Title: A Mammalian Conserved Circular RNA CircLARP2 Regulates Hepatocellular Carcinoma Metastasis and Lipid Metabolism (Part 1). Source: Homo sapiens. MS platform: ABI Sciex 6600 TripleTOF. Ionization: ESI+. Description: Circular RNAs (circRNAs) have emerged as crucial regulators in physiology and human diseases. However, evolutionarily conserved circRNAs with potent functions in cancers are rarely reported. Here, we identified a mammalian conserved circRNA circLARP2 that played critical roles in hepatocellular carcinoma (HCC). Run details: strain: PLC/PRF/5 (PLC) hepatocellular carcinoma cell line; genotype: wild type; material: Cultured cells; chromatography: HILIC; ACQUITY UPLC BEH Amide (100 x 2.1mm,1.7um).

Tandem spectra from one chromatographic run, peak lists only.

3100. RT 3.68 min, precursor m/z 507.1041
{"mz": [507.0966,240.0255,284.0265,448.0530,463.1062,489.0770], "rel": [100,25,25,25,25,25]}

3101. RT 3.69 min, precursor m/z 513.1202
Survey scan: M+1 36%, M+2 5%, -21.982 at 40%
{"mz": [268.0541,513.1205], "rel": [100,7]}

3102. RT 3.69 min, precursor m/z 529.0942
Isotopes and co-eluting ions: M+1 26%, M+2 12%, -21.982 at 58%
{"mz": [284.0359,268.0472,268.0633,284.0620], "rel": [100,13,7,7]}

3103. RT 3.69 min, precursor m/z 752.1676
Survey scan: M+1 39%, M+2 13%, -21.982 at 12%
{"mz": [752.1772,529.0561,507.0998,529.1208], "rel": [100,40,20,20]}

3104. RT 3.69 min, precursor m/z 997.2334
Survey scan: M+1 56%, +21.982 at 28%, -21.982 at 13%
{"mz": [997.2458,752.1887], "rel": [100,37]}

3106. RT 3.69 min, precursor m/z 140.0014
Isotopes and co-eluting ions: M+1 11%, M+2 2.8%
{"mz": [98.9786,54.9849], "rel": [100,67]}

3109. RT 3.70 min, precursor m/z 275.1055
{"mz": [70.0668,132.0163,212.1053,212.1175,56.0465,67.0523,70.0245,86.0020,86.0933,116.0703,137.0937,146.1173,151.0503,154.1227,229.1210,258.0989], "rel": [100,100,100,100,50,50,50,50,50,50,50,50,50,50,50,50]}

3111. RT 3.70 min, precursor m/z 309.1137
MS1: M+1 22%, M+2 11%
{"mz": [207.0966,193.0832,136.0689,174.1119,207.0885,74.0941,159.0833,201.0982,294.0866], "rel": [100,75,50,50,50,25,25,25,25]}

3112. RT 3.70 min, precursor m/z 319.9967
{"mz": [188.0571], "rel": [100]}

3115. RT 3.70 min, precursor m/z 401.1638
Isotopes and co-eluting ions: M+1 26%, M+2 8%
{"mz": [207.0885,298.1369,309.1060,207.1047,264.1549,265.1516,265.1722,266.1594,150.1140,292.1427,176.0214,225.1312,234.0694,256.0778,256.0891,266.1342,272.1278,347.2991,358.0951,358.1164,368.1768,384.2460,384.2708], "rel": [100,96,76,33,18,18,18,18,12,12,6,6,6,6,6,6,6,6,6,6,6,6,6]}

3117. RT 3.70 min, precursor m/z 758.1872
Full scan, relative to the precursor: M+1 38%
{"mz": [513.1141,513.0950,429.0817,513.1395], "rel": [100,75,50,25]}

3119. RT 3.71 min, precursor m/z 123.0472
{"mz": [42.0405,78.0327,80.0465,67.0373,77.0354,106.0270], "rel": [100,67,67,33,33,33]}

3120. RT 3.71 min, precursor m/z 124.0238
{"mz": [83.0616,42.0305,83.0027,107.0655,43.0257,66.0355,78.0277,78.0377,81.0529,111.0052], "rel": [100,53,35,35,18,18,18,18,18,18]}

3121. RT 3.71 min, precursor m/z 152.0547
{"mz": [58.0621,106.0704,107.0525,135.0251,59.0719,108.0449,134.0553,135.0381,152.0536], "rel": [100,40,40,40,20,20,20,20,20]}

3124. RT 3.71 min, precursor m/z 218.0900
{"mz": [145.0728,84.0764,76.0200,91.0481,118.0636,135.9296,146.0511,147.0479,173.0658], "rel": [100,22,11,11,11,11,11,11,11]}

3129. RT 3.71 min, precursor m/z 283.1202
{"mz": [136.0623,151.0969,151.1073,170.0345,45.0331,81.0428,134.0585,134.0699,144.0557,151.0831,248.0686,265.0944,283.1201], "rel": [100,12,12,12,6,6,6,6,6,6,6,6,6]}

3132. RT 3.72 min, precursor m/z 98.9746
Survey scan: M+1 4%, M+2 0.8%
{"mz": [55.0558,67.0476,81.0466,82.0682,54.9859], "rel": [100,100,100,100,50]}

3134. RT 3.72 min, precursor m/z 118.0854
{"mz": [58.0632,44.0102,46.9928,54.0304,55.0141,55.0474,59.0751,76.9257,103.0102], "rel": [100,33,33,33,33,33,33,33,33]}

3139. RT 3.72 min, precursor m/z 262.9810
{"mz": [144.0625,232.0786,101.0048,112.1094,140.0762,186.0813,204.0864,204.0984,221.1178], "rel": [100,67,33,33,33,33,33,33,33]}

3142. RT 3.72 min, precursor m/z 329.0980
{"mz": [98.9828,116.0491,70.0644,88.0180], "rel": [100,60,20,20]}

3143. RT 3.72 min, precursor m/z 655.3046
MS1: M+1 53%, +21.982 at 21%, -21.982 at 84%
{"mz": [655.3008,655.3440,655.3764], "rel": [100,47,12]}

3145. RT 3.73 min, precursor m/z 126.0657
{"mz": [81.0467,82.0530], "rel": [100,33]}

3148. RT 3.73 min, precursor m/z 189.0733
{"mz": [84.0842,46.0621,56.0487,70.0633,80.0566,81.0682,91.0509,107.0598], "rel": [100,50,50,50,50,50,50,50]}

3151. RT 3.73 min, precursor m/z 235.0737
{"mz": [114.0356,74.0578,88.0220,57.0674,72.0807,86.0034,99.0150,100.0187,120.0584,131.9889,163.0818,176.0606,200.0892], "rel": [100,67,67,33,33,33,33,33,33,33,33,33,33]}

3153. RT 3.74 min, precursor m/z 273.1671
{"mz": [273.1744,273.0792,273.0954], "rel": [100,67,67]}

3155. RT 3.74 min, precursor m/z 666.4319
{"mz": [184.0798,666.4346], "rel": [100,96]}

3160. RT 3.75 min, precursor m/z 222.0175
{"mz": [98.9758,70.0609,107.0481,87.0464,116.0734,144.0659], "rel": [100,16,16,8,8,8]}

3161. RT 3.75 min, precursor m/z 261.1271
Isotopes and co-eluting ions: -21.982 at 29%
{"mz": [86.0985,132.0180,60.0425,83.0488,85.0236,132.0067,137.0443,55.0537,56.0487,81.0694,93.0692,97.0020,102.0540,111.0186,117.0535,181.0704], "rel": [100,100,67,67,67,67,67,33,33,33,33,33,33,33,33,33]}

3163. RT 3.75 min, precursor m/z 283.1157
{"mz": [136.0640,151.1056,70.0656,119.0367,122.0669,144.0389,170.0419,175.0645,178.0688,217.0786,265.0968], "rel": [100,10,3,3,3,3,3,3,3,3,3]}

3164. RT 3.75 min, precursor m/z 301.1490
{"mz": [70.0633,84.0546,98.0553,169.1087,124.0810,124.0872,151.0987,152.0780,153.1178,97.0740,133.0485,136.0788,141.1110,151.0883,166.0906], "rel": [100,100,60,60,40,40,40,40,40,20,20,20,20,20,20]}

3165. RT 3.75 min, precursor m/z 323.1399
{"mz": [147.0497,240.9758], "rel": [100,100]}

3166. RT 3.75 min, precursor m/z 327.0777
{"mz": [98.9828,327.0740,153.0673,45.0293,59.0536,88.0180,152.0537,229.0977,251.0344], "rel": [100,60,40,20,20,20,20,20,20]}

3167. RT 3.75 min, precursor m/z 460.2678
{"mz": [119.0766,135.0872,147.0667], "rel": [100,100,100]}

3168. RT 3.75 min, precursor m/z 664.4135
{"mz": [184.0703,184.0779,664.4083], "rel": [100,17,17]}

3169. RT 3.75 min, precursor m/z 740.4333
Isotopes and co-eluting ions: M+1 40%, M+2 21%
{"mz": [184.0703,553.2878,626.3188], "rel": [100,25,25]}

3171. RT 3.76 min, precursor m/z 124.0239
{"mz": [42.0369,66.0332,83.0642,78.0365,82.9989,107.0540], "rel": [100,67,67,33,33,33]}

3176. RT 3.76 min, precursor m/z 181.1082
{"mz": [98.9730,54.9849,54.8162,100.9568], "rel": [100,19,2,2]}

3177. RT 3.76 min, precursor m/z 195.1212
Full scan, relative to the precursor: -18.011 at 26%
{"mz": [82.0072], "rel": [100]}

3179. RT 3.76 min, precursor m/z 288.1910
{"mz": [72.0831,107.0525,86.0972,270.1866], "rel": [100,100,50,50]}

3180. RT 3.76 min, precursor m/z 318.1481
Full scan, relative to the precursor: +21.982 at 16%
{"mz": [155.0540,93.0692,97.0048,114.8925,137.0378,140.1046,198.1006], "rel": [100,50,50,50,50,50,50]}
